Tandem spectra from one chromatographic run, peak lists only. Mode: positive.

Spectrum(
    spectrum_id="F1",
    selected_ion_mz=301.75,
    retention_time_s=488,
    mz_values=np.array([105.0658,105.0687,107.0827,119.0837,121.0619,131.0832,135.0766,145.1007,147.0808,155.0829,157.0964,157.0999,161.0962,169.1007,171.1129,173.0945,211.1094,299.1595]),
    intensity_values=np.array([66,66,68,87,96,67,65,66,64,65,77,100,66,69,86,74,78,66])
)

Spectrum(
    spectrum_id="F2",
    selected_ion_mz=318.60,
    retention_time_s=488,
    mz_values=np.array([105.0658,105.0702,107.0827,119.0837,119.0868,135.0766,143.0836,145.0990,157.0999,159.0785,161.0944,171.1129,173.0963,187.1102,211.1134,308.0876,315.1600,315.1775]),
    intensity_values=np.array([68,58,68,75,62,57,56,74,69,54,59,54,57,55,55,100,74,61])
)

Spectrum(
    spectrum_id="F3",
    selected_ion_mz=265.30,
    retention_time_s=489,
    mz_values=np.array([91.0527,105.0673,107.0842,119.0837,128.0583,131.0832,133.0999,143.0836,145.0990,155.0829,157.0999,159.1139,161.0944,169.1007,171.1166,173.0945,183.1147,185.1319]),
    intensity_values=np.array([65,100,57,82,56,62,57,65,73,58,95,49,51,54,71,48,48,49])
)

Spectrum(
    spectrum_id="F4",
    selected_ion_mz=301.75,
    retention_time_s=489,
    mz_values=np.array([105.0673,119.0807,119.0837,121.0604,131.0832,133.1015,135.0782,135.0815,143.0870,145.0990,157.0981,157.1016,159.0803,161.0944,173.0945,195.1190,199.1081,239.1433]),
    intensity_values=np.array([79,76,100,70,79,73,91,82,79,93,86,75,80,75,70,88,83,78])
)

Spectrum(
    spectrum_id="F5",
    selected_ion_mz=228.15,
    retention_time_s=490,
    mz_values=np.array([79.0523,91.0513,91.0540,93.0690,105.0687,115.0527,117.0671,119.0853,128.0599,129.0674,131.0831,141.0690,143.0819,145.0990,155.0829,157.0981,159.1139,165.0670]),
    intensity_values=np.array([48,70,76,42,100,43,55,77,64,75,65,42,57,70,48,49,53,46])
)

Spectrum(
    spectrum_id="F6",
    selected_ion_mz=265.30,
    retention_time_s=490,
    mz_values=np.array([91.0527,105.0673,119.0837,129.0674,131.0831,133.0999,143.0836,145.1006,147.0791,155.0829,157.0946,157.0981,157.1034,159.0767,169.0970,169.1007,171.1147,254.0548]),
    intensity_values=np.array([66,100,82,61,69,60,92,73,60,65,72,81,59,60,78,69,81,66])
)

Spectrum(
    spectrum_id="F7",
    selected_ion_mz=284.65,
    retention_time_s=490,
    mz_values=np.array([91.0527,91.0553,105.0658,105.0701,107.0827,119.0837,123.0782,131.0815,143.0853,145.0973,147.0791,157.0998,161.0908,169.0989,171.1129,213.0883,213.0945,241.0814]),
    intensity_values=np.array([100,83,54,54,61,73,50,48,57,62,47,54,48,50,47,50,47,52])
)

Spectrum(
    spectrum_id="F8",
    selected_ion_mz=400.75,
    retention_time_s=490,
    mz_values=np.array([201.0460,373.1577,373.1794,373.2038,375.1508,375.1753,375.2079,381.1674,383.1516,384.1992,385.2042,387.1711,389.1819,389.2428,391.1867,391.2117,399.1707]),
    intensity_values=np.array([100,64,48,47,45,68,44,56,61,69,61,65,70,55,63,52,50])
)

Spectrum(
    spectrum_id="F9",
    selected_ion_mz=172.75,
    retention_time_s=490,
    mz_values=np.array([55.0535,67.0532,77.0371,79.0523,81.0682,91.0527,105.0687,115.0512,117.0671,119.0837,128.0615,129.0674,131.0799,131.0831,141.0690,142.0762,165.0688,166.0749]),
    intensity_values=np.array([20,24,27,27,14,49,42,32,19,25,35,25,13,16,18,14,100,54])
)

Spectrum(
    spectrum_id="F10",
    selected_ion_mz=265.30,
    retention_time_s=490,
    mz_values=np.array([105.0658,105.0687,119.0822,129.0674,131.0815,131.0847,133.0999,143.0836,145.0990,145.1023,157.0981,159.0785,159.1156,169.1007,171.1129,173.0945,187.1083,254.0570]),
    intensity_values=np.array([84,94,98,58,68,72,59,88,76,63,100,67,55,60,72,59,57,86])
)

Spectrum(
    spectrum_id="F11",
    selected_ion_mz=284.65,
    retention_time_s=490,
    mz_values=np.array([105.0673,107.0856,119.0807,119.0853,123.0798,129.0674,131.0831,133.0966,135.0798,143.0819,143.0869,145.0990,157.0998,159.1139,171.1147,183.1146,187.1083,199.1100]),
    intensity_values=np.array([83,58,72,97,67,74,58,67,75,59,57,100,75,57,81,61,61,62])
)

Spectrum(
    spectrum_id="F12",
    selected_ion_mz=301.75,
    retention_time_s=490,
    mz_values=np.array([105.0673,107.0827,119.0822,119.0853,131.0815,133.0983,143.0836,145.0990,145.1023,157.0981,161.0926,169.0970,183.1146,195.1111,197.0927,297.1476,299.1619,299.1667]),
    intensity_values=np.array([100,80,91,81,83,75,84,100,93,94,84,87,77,75,76,77,86,91])
)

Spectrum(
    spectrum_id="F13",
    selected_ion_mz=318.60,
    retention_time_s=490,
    mz_values=np.array([105.0673,107.0813,109.0631,119.0837,135.0766,143.0853,145.0956,145.1023,157.0981,159.0785,161.0962,173.0926,189.0856,189.0894,209.1334,211.1093,315.1600,315.1949]),
    intensity_values=np.array([78,63,69,73,76,67,64,70,90,68,80,70,100,71,67,80,66,65])
)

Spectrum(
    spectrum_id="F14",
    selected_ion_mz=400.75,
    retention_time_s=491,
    mz_values=np.array([166.0749,201.0441,202.0465,203.0434,373.1496,373.1550,373.1631,375.1753,375.1861,383.1625,385.1656,385.1932,387.1684,387.1739,387.1794,389.1542,389.1791,391.2062]),
    intensity_values=np.array([15,100,16,25,17,19,18,17,23,18,21,17,19,18,18,16,20,16])
)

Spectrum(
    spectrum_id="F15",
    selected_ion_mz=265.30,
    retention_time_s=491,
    mz_values=np.array([105.0673,105.0701,119.0822,123.0782,129.0690,131.0815,131.0848,143.0836,145.0973,147.0791,157.0999,159.1139,169.0989,171.1166,173.0945,183.1146,187.1083,254.0570]),
    intensity_values=np.array([74,73,65,50,50,57,56,74,67,55,100,57,58,49,57,49,68,70])
)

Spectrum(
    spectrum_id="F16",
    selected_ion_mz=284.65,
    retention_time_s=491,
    mz_values=np.array([81.0695,95.0841,105.0673,107.0827,119.0822,123.0798,131.0832,133.1015,143.0853,145.0990,157.0981,157.1016,159.0785,161.0980,169.0989,171.1147,171.1184,181.0990]),
    intensity_values=np.array([70,64,65,75,92,65,66,69,85,100,65,68,71,61,70,61,60,67])
)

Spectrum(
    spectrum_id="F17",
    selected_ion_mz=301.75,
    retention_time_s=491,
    mz_values=np.array([105.0658,105.0687,119.0837,121.0975,131.0832,143.0819,143.0853,145.0990,155.0812,157.0999,159.1157,173.0963,175.1116,185.0937,239.1433,297.1500,299.1595,299.1668]),
    intensity_values=np.array([68,79,82,68,95,76,74,82,64,100,64,80,68,82,71,77,77,84])
)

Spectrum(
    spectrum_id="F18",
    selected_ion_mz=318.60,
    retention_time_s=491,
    mz_values=np.array([105.0673,107.0827,109.0997,119.0837,131.0832,133.0983,143.0819,145.0990,157.0963,161.0909,161.0944,161.0980,189.0837,189.0914,215.1075,315.1550,315.1625,315.1675]),
    intensity_values=np.array([73,71,71,96,81,100,82,77,79,84,95,76,91,93,71,71,76,91])
)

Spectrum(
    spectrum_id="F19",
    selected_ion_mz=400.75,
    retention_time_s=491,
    mz_values=np.array([201.0481,203.0435,373.1550,373.1659,373.1984,375.1808,375.2052,383.1653,385.1684,387.1823,389.1681,389.1930,391.1840,399.1791]),
    intensity_values=np.array([100,39,55,45,42,44,37,49,46,53,48,49,37,36])
)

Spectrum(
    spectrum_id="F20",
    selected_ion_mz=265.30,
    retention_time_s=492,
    mz_values=np.array([105.0673,107.0856,119.0837,129.0659,129.0690,131.0832,133.0983,143.0819,143.0853,145.0973,145.1007,155.0812,157.0981,157.1016,159.1174,169.0989,171.1129,173.0926]),
    intensity_values=np.array([100,59,88,62,58,79,68,84,85,71,80,56,86,84,61,66,59,63])
)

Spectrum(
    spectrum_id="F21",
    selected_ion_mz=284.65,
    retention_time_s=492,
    mz_values=np.array([105.0687,119.0837,119.0868,129.0674,131.0832,131.0864,135.0815,143.0836,145.0990,149.0931,155.0829,157.0981,159.0820,161.0927,169.0989,169.1025,175.1098,185.1300]),
    intensity_values=np.array([93,82,66,63,86,58,59,59,73,57,56,76,57,61,100,58,60,58])
)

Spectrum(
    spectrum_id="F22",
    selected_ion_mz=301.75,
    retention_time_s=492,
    mz_values=np.array([93.0703,105.0673,119.0822,121.0635,143.0836,145.0990,157.0963,157.0999,159.1157,163.1087,171.1129,171.1184,183.1146,187.1122,297.1791,299.1595,299.1644,299.1692]),
    intensity_values=np.array([75,94,100,77,73,85,72,98,72,62,75,63,68,63,63,64,80,80])
)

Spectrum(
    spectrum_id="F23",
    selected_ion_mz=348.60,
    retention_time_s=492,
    mz_values=np.array([105.0687,116.1031,119.0837,133.0999,135.0782,145.0990,159.1139,161.0909,161.0944,207.0941,333.1692,342.1953,342.2056,343.1437,343.1516,343.1931,345.1620,345.1777]),
    intensity_values=np.array([57,81,72,49,52,67,50,49,47,48,55,49,100,59,50,48,48,50])
)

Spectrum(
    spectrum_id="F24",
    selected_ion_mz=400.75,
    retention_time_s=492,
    mz_values=np.array([201.0421,201.0500,373.1632,373.1984,375.1726,377.1874,383.1543,383.1763,385.1629,387.1850,389.1902,391.1868,393.1912,399.1651,399.1819]),
    intensity_values=np.array([64,66,60,57,51,51,49,48,59,100,58,55,45,51,47])
)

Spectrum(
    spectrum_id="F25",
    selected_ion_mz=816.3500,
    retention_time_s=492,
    mz_values=np.array([645.2809,645.2916,647.2830,647.2901,649.2595,653.2827,657.2751,657.2931,659.2704,659.2885,661.3086,663.2956,671.3134,677.3538,687.2543,689.3315,695.3449,733.3379]),
    intensity_values=np.array([52,52,52,56,51,58,64,100,55,50,52,52,53,58,55,65,49,53])
)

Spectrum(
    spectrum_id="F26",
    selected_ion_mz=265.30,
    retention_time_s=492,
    mz_values=np.array([105.0701,107.0856,119.0837,129.0674,129.0706,131.0831,142.0744,142.0778,143.0852,145.0989,157.0945,157.1015,159.1120,159.1156,169.0988,171.0779,171.1147,213.1272]),
    intensity_values=np.array([100,53,95,62,65,74,52,53,74,74,53,91,53,58,58,65,76,61])
)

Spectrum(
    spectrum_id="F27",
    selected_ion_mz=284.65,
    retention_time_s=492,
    mz_values=np.array([67.0531,105.0672,119.0837,129.0658,131.0815,133.0966,135.0814,143.0819,145.0972,157.0980,159.0802,161.0961,169.1025,171.1110,171.1165,173.0963,195.1150,199.1139]),
    intensity_values=np.array([59,85,87,67,71,58,65,100,86,80,59,59,56,83,85,62,59,59])
)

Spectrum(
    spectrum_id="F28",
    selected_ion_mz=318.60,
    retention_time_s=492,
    mz_values=np.array([105.0658,105.0687,119.0822,131.0831,145.0972,157.0998,159.0784,159.1156,161.0926,161.0961,173.0963,183.1165,189.0913,313.1867,315.1574,315.1624,315.1674,315.1898]),
    intensity_values=np.array([46,52,51,44,54,45,44,48,52,47,67,44,100,65,60,63,47,53])
)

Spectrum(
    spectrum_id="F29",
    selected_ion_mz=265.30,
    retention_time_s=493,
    mz_values=np.array([105.0672,107.0841,119.0837,131.0831,135.0798,143.0819,143.0869,145.1006,149.0965,157.0980,157.1033,159.1138,159.1174,161.0961,171.1128,171.1165,173.0925,183.1127]),
    intensity_values=np.array([94,74,100,89,58,87,67,91,59,72,63,61,63,58,59,62,58,55])
)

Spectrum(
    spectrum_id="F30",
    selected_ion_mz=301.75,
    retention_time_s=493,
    mz_values=np.array([105.0701,107.0841,119.0822,119.0852,131.0847,135.0814,143.0835,145.0972,145.1006,155.0829,157.0980,169.1006,171.1128,173.0925,183.1165,193.1024,199.1080,209.1293]),
    intensity_values=np.array([76,66,100,83,62,67,61,65,87,65,71,63,59,64,61,63,60,67])
)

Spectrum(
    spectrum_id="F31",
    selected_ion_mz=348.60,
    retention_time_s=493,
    mz_values=np.array([119.0822,119.0852,123.0797,135.0782,145.0989,157.0980,161.0944,171.1147,173.0925,173.0963,187.1082,329.1787,329.1863,343.1514,343.1566,343.1800,345.1619,345.1671]),
    intensity_values=np.array([93,82,72,97,74,87,76,91,100,81,72,81,72,73,75,79,77,86])
)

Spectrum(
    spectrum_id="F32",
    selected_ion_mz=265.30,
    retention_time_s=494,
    mz_values=np.array([105.0673,107.0827,107.0856,119.0837,129.0690,131.0831,135.0798,143.0819,145.0973,149.0914,155.0829,157.0963,157.0998,169.0952,169.0989,169.1025,171.1129,173.0945]),
    intensity_values=np.array([100,45,47,73,58,73,55,87,69,60,58,74,63,46,51,47,47,49])
)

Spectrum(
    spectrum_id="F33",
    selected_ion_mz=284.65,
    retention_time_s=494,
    mz_values=np.array([81.0670,93.0676,105.0687,107.0827,119.0837,131.0831,135.0782,143.0802,143.0836,145.0956,145.0990,145.1023,157.0963,157.0998,161.0944,171.1110,171.1165,183.1146]),
    intensity_values=np.array([55,53,78,56,73,76,61,63,79,61,64,53,60,100,55,58,57,57])
)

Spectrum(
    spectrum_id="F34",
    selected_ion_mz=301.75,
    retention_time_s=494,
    mz_values=np.array([105.0673,107.0827,119.0837,131.0815,131.0847,133.0966,135.0766,143.0819,145.0973,157.0981,159.1156,159.1192,169.0970,173.0926,183.1146,199.1061,299.1595,299.1643]),
    intensity_values=np.array([84,74,97,73,87,69,66,93,76,100,75,81,73,69,64,66,88,67])
)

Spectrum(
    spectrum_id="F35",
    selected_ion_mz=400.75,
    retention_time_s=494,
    mz_values=np.array([373.1604,375.1753,377.1792,385.1711,387.1767,389.1902,391.1701,391.2034,393.2218,397.2014,399.1763]),
    intensity_values=np.array([68,57,51,53,84,100,56,69,48,49,67])
)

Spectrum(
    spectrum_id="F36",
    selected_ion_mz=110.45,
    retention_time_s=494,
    mz_values=np.array([50.0133,51.0211,53.0370,55.0524,58.0642,59.0708,62.9275,64.9253,65.0373,67.0520,77.0371,79.0523,81.0682,91.0527,93.0432,103.0524,103.9536,105.0673]),
    intensity_values=np.array([6,16,5,17,100,24,37,10,21,12,38,16,6,35,6,6,5,12])
)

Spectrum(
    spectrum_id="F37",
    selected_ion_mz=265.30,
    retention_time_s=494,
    mz_values=np.array([91.0527,105.0658,107.0842,119.0837,129.0674,131.0847,133.0966,142.0779,143.0836,145.0990,155.0864,157.0981,159.1139,169.0989,169.1025,171.1147,183.1146,199.1120]),
    intensity_values=np.array([43,70,54,86,53,60,54,44,79,68,44,100,52,52,44,43,44,49])
)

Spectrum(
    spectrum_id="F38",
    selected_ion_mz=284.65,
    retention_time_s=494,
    mz_values=np.array([105.0673,107.0827,109.0631,119.0837,123.0798,131.0831,131.0864,135.0782,143.0819,145.0990,155.0847,157.0946,157.0998,159.0802,159.1174,161.0962,169.0989,171.1147]),
    intensity_values=np.array([98,80,67,98,62,63,64,68,68,80,63,67,100,75,62,62,74,68])
)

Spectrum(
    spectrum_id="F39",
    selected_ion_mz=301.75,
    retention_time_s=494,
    mz_values=np.array([105.0687,107.0842,119.0822,119.0853,135.0766,135.0798,143.0836,145.0990,147.0739,157.0963,171.1147,173.0945,183.1146,197.0947,209.1273,297.1911,299.1619,299.1692]),
    intensity_values=np.array([100,72,71,68,65,67,72,74,62,67,71,77,72,61,70,61,69,62])
)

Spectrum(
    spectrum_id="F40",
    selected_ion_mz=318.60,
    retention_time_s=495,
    mz_values=np.array([105.0673,119.0822,119.0868,131.0847,145.0973,145.1007,161.0909,199.1120,213.1232,311.1653,313.1421,313.1794,315.1550,315.1650,315.1700,315.1774,315.1924,315.1974]),
    intensity_values=np.array([57,70,68,65,61,67,58,60,62,59,59,86,67,57,59,62,63,100])
)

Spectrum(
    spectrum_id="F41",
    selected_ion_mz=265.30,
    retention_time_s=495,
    mz_values=np.array([105.0688,107.0842,119.0823,129.0675,131.0832,133.0984,143.0837,143.0887,145.0991,157.1000,159.0804,159.1158,161.0945,169.0990,171.1148,173.0927,199.1122,213.1295]),
    intensity_values=np.array([100,60,77,55,76,56,82,50,67,77,52,50,57,61,55,50,56,47])
)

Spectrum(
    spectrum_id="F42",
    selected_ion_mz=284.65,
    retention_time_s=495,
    mz_values=np.array([105.0659,105.0688,109.0602,119.0823,121.0620,131.0832,133.1000,135.0783,143.0837,145.1025,155.0813,157.1000,157.1035,159.1158,161.0945,169.0990,171.1148,173.0946]),
    intensity_values=np.array([94,99,67,92,72,66,83,70,92,65,79,100,81,63,73,71,66,67])
)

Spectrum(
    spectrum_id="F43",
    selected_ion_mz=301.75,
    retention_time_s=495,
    mz_values=np.array([105.0673,107.0828,119.0854,131.0832,143.0837,145.0974,147.0792,155.0813,157.1000,159.1158,169.0990,173.0909,173.0946,183.1129,199.1122,299.1548,299.1621,299.1670]),
    intensity_values=np.array([62,87,82,69,100,78,63,64,79,73,73,73,78,83,68,67,68,62])
)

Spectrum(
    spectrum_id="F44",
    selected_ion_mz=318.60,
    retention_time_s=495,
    mz_values=np.array([95.0869,105.0673,107.0842,119.0854,123.0783,131.0832,143.0820,157.0982,161.0945,171.1130,171.1167,173.0946,209.1316,311.2003,315.1527,315.1627,315.1852,315.1901]),
    intensity_values=np.array([57,100,56,66,60,90,63,69,58,66,56,58,55,55,71,62,67,62])
)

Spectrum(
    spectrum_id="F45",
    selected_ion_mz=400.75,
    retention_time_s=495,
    mz_values=np.array([373.1444,373.1661,375.1810,377.1822,383.1876,385.1604,385.1880,387.1714,389.1739,389.1877,389.1988,390.3545,391.1926,391.2093,393.1859,399.1822]),
    intensity_values=np.array([68,88,74,55,61,74,56,84,66,85,75,100,66,72,62,56])
)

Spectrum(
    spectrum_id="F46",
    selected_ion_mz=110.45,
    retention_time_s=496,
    mz_values=np.array([51.0221,53.0360,53.0381,55.0525,58.0642,59.0720,59.0741,62.9275,64.9254,65.0362,67.0532,77.0371,79.0523,81.0683,91.0527,103.0511,103.9523,105.0688]),
    intensity_values=np.array([21,8,9,23,100,31,19,41,7,22,18,43,21,8,36,7,7,16])
)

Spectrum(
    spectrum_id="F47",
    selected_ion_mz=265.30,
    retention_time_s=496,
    mz_values=np.array([105.0673,105.0717,107.0828,119.0854,128.0600,129.0675,131.0800,131.0832,133.0984,135.0767,141.0674,143.0820,145.1008,157.0982,159.1158,169.1008,171.1130,173.0909]),
    intensity_values=np.array([96,77,59,100,60,72,71,99,70,62,63,84,89,100,65,66,83,76])
)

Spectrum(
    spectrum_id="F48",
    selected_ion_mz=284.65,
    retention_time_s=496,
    mz_values=np.array([105.0673,105.0702,107.0842,119.0838,129.0691,131.0816,133.1000,143.0837,145.0991,157.1000,159.0786,159.1122,159.1158,161.0927,169.1008,170.1100,175.1080,183.1186]),
    intensity_values=np.array([53,55,51,100,65,51,48,60,63,67,45,49,52,44,48,45,44,44])
)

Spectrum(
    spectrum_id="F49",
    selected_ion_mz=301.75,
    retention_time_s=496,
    mz_values=np.array([105.0673,107.0828,119.0854,131.0816,131.0865,133.1000,143.0854,145.0991,157.1000,159.0786,161.0927,169.1008,173.0927,181.0972,181.1010,183.1167,187.1104,195.1152]),
    intensity_values=np.array([72,75,72,100,68,62,65,66,99,76,67,77,75,65,73,67,63,75])
)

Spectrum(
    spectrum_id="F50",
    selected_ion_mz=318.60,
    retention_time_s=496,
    mz_values=np.array([107.0828,107.0857,119.0807,119.0854,131.0816,135.0783,143.0820,145.0991,157.0982,159.1158,173.0946,183.1167,185.0919,211.1095,313.1399,313.1746,315.1627,315.1901]),
    intensity_values=np.array([71,67,64,62,82,60,75,100,61,68,62,59,59,62,71,62,81,68])
)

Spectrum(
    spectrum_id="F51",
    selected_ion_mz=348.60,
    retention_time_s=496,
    mz_values=np.array([105.0688,107.0813,119.0838,131.0816,133.1000,135.0783,145.0991,149.0932,157.0982,187.1104,211.1075,271.1345,306.1590,329.1765,331.1559,335.1660,345.1597,345.1675]),
    intensity_values=np.array([77,88,73,79,100,75,73,75,81,75,73,80,81,78,76,78,75,79])
)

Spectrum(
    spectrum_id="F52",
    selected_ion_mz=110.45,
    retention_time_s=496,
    mz_values=np.array([51.0211,55.0525,58.0642,59.0719,62.9275,64.9253,64.9276,65.0362,67.0509,67.0532,77.0371,79.0523,81.0670,91.0513,93.0433,103.0525,105.0644,105.0687]),
    intensity_values=np.array([16,20,100,28,40,8,8,23,12,17,48,22,7,33,7,7,9,16])
)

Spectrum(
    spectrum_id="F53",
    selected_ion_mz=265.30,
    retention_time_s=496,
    mz_values=np.array([105.0673,119.0838,129.0659,131.0816,131.0864,142.0746,143.0820,145.0973,147.0791,155.0865,157.0981,157.1017,159.1139,161.0927,169.0989,171.1129,173.0945,214.2129]),
    intensity_values=np.array([100,83,56,57,66,59,91,74,54,54,94,72,59,54,70,60,76,56])
)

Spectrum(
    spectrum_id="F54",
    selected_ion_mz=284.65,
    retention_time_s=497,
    mz_values=np.array([93.0690,105.0673,107.0827,119.0822,123.0767,131.0816,131.0848,133.0983,143.0836,145.0990,146.0594,147.0774,157.0981,159.1139,169.0971,171.1129,227.1091,283.1340]),
    intensity_values=np.array([60,100,61,86,59,74,94,76,67,77,88,61,94,90,68,78,63,60])
)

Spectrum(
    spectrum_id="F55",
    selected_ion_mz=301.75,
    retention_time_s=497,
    mz_values=np.array([91.0540,105.0702,107.0827,119.0838,131.0848,133.0999,143.0820,145.0973,157.0981,157.1017,169.0989,171.0762,171.1148,183.1109,199.1121,209.0950,209.1295,295.1281]),
    intensity_values=np.array([79,82,92,88,75,77,100,96,88,74,71,75,81,82,74,75,91,73])
)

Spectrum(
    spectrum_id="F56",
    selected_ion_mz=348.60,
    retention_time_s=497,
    mz_values=np.array([95.0828,105.0673,107.0842,119.0838,133.1016,135.0766,145.0973,145.1007,147.0808,157.0981,159.1139,185.0937,225.1249,329.1713,329.1789,331.1916,343.1465,345.1674]),
    intensity_values=np.array([64,73,73,74,72,67,69,74,58,86,64,61,58,71,64,72,66,100])
)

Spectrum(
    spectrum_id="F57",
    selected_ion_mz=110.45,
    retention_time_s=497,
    mz_values=np.array([51.0221,53.0381,55.0171,55.0525,58.0642,59.0719,62.9275,64.9242,64.9265,65.0374,67.0532,77.0371,79.0523,81.0683,91.0527,93.0677,103.0539,105.0673]),
    intensity_values=np.array([17,10,4,16,100,26,33,5,7,27,18,45,21,7,39,5,6,12])
)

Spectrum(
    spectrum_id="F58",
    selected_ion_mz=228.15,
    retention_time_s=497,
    mz_values=np.array([55.0535,79.0523,91.0527,93.0690,105.0673,107.0842,115.0528,117.0687,119.0822,128.0615,129.0675,131.0832,133.0983,143.0836,145.0990,157.0964,157.0999,159.1139]),
    intensity_values=np.array([47,44,89,59,100,50,47,46,85,61,62,69,44,65,62,47,49,45])
)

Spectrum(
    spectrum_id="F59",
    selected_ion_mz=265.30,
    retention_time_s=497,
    mz_values=np.array([105.0673,105.0702,107.0827,117.0657,119.0838,129.0675,131.0832,142.0762,143.0836,143.0870,145.1007,155.0830,157.0981,157.1017,159.0803,159.1157,169.0989,171.1148]),
    intensity_values=np.array([89,78,66,49,100,57,64,51,70,73,87,78,70,65,58,50,53,67])
)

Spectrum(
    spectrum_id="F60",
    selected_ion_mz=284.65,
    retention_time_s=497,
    mz_values=np.array([105.0687,107.0827,107.0857,119.0853,131.0832,145.1007,146.0560,146.0594,157.0964,157.0999,161.0927,169.1008,171.1166,173.0945,183.1147,187.1084,195.1151,225.1270]),
    intensity_values=np.array([93,67,73,100,70,62,58,63,63,88,69,66,76,61,72,59,62,57])
)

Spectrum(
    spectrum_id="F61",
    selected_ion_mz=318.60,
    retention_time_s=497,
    mz_values=np.array([105.0702,119.0838,143.0836,145.0990,157.0981,159.1139,169.1008,171.1148,173.0964,175.1117,185.0956,187.1122,223.1116,313.1820,315.1576,315.1701,315.1750,315.1900]),
    intensity_values=np.array([76,74,61,63,100,74,63,78,65,69,65,60,64,63,67,74,61,82])
)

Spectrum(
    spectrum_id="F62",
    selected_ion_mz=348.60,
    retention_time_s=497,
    mz_values=np.array([91.0513,105.0687,107.0827,119.0853,131.0848,133.1016,135.0766,143.0820,145.0973,145.1007,149.0932,157.0981,173.0964,199.1101,331.1864,343.1516,345.1674,345.1726]),
    intensity_values=np.array([55,51,64,100,62,54,58,52,54,63,62,63,53,51,51,61,59,76])
)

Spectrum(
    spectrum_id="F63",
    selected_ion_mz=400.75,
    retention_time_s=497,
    mz_values=np.array([373.1497,373.1741,373.1958,375.1781,377.2039,385.1685,385.1988,387.1741,389.1571,389.1959,391.1730,391.2091,399.1708]),
    intensity_values=np.array([66,62,70,78,60,72,52,86,74,100,67,88,56])
)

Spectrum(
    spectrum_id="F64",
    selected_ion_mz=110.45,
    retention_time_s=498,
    mz_values=np.array([51.0220,53.0380,55.0149,55.0524,58.0642,59.0719,62.9275,64.9253,65.0373,67.0531,77.0383,79.0523,81.0682,91.0526,93.0432,103.0510,103.9536,105.0672]),
    intensity_values=np.array([17,8,7,19,100,31,33,11,27,14,47,20,9,40,7,8,7,15])
)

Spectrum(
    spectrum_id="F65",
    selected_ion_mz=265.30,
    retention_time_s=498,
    mz_values=np.array([105.0672,105.0716,119.0837,128.0599,129.0674,131.0847,133.0983,142.0728,143.0802,143.0836,145.0973,155.0846,156.0897,157.0998,159.0784,169.0989,171.1147,183.1127]),
    intensity_values=np.array([96,66,100,45,48,78,45,46,60,70,78,52,45,80,47,51,61,56])
)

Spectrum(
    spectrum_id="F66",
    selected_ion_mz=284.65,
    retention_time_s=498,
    mz_values=np.array([105.0701,119.0837,129.0674,131.0831,133.0983,143.0819,145.1006,157.0963,157.0998,157.1033,161.0944,169.1007,171.1129,171.1184,173.0944,175.0726,175.0763,187.1083]),
    intensity_values=np.array([83,98,73,64,81,73,80,74,77,66,63,65,77,71,63,100,93,64])
)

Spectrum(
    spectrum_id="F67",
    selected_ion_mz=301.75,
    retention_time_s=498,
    mz_values=np.array([105.0687,107.0827,119.0837,123.0782,131.0831,133.0999,135.0798,143.0802,145.0956,145.1006,157.0981,159.1156,171.1147,171.1184,197.1282,225.1269,295.1208,299.1303]),
    intensity_values=np.array([71,96,100,59,73,71,56,55,56,81,62,62,92,55,60,56,72,55])
)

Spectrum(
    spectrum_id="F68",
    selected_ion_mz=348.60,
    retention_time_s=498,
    mz_values=np.array([107.0842,119.0837,119.0868,133.0999,135.0766,143.0853,145.0990,157.0998,173.0926,329.1737,329.1788,331.1556,331.1888,341.1780,343.1541,343.1879,345.1646,345.1698]),
    intensity_values=np.array([69,78,58,62,62,59,79,68,59,61,87,61,60,64,75,67,100,94])
)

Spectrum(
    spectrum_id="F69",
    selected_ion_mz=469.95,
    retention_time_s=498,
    mz_values=np.array([165.0904,439.2109,441.2078,441.2226,443.2093,445.1649,445.1798,445.1916,447.1962,447.2051,447.2169,447.2259,449.2290,457.1814,457.2174,461.2123,461.2184,463.2103]),
    intensity_values=np.array([100,74,77,94,73,73,85,91,77,75,79,75,79,75,75,72,76,78])
)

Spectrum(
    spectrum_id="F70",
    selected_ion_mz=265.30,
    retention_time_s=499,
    mz_values=np.array([91.0526,105.0687,107.0842,119.0822,129.0674,131.0831,133.0983,143.0802,143.0836,145.1006,147.0773,155.0864,157.0981,159.0784,159.1139,169.0952,171.1165,187.1140]),
    intensity_values=np.array([55,86,60,100,51,76,66,50,86,82,54,53,100,55,58,55,64,51])
)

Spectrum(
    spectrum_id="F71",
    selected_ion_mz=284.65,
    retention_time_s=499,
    mz_values=np.array([105.0658,105.0687,107.0842,119.0837,131.0831,133.0983,143.0836,145.0651,155.0811,157.0981,159.0784,171.1147,171.1184,173.0981,175.0707,175.0744,175.1097,185.0936]),
    intensity_values=np.array([82,100,67,92,72,59,87,61,59,94,63,58,58,63,83,76,59,58])
)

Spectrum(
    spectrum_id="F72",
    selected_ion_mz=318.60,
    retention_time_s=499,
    mz_values=np.array([105.0672,107.0842,119.0837,131.0831,135.0782,145.0990,157.0981,159.1156,161.0926,239.1085,311.1703,313.1743,313.1818,315.0802,315.1525,315.1575,315.1724,315.1799]),
    intensity_values=np.array([100,64,68,63,62,78,61,72,62,64,60,67,73,63,78,65,64,69])
)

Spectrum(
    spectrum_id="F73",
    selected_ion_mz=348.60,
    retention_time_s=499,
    mz_values=np.array([105.0687,107.0827,107.0856,119.0822,119.0852,133.1015,135.0766,145.0973,145.1006,173.0944,187.1102,329.1711,333.1640,341.1780,343.1489,343.1541,345.1646,345.1750]),
    intensity_values=np.array([94,90,77,97,100,78,77,74,74,74,82,73,84,88,78,75,83,80])
)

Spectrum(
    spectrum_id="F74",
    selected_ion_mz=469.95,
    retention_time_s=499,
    mz_values=np.array([165.0886,441.1901,443.2211,445.1739,445.2035,447.1873,447.1991,449.2052,455.2803,455.2923,457.2204,459.1977,459.2247,461.2123,463.2285,465.2217]),
    intensity_values=np.array([100,68,67,61,74,69,67,62,72,68,70,64,67,69,54,54])
)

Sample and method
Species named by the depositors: Water
Method: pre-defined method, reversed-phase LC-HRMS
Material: river water passive sampler extract
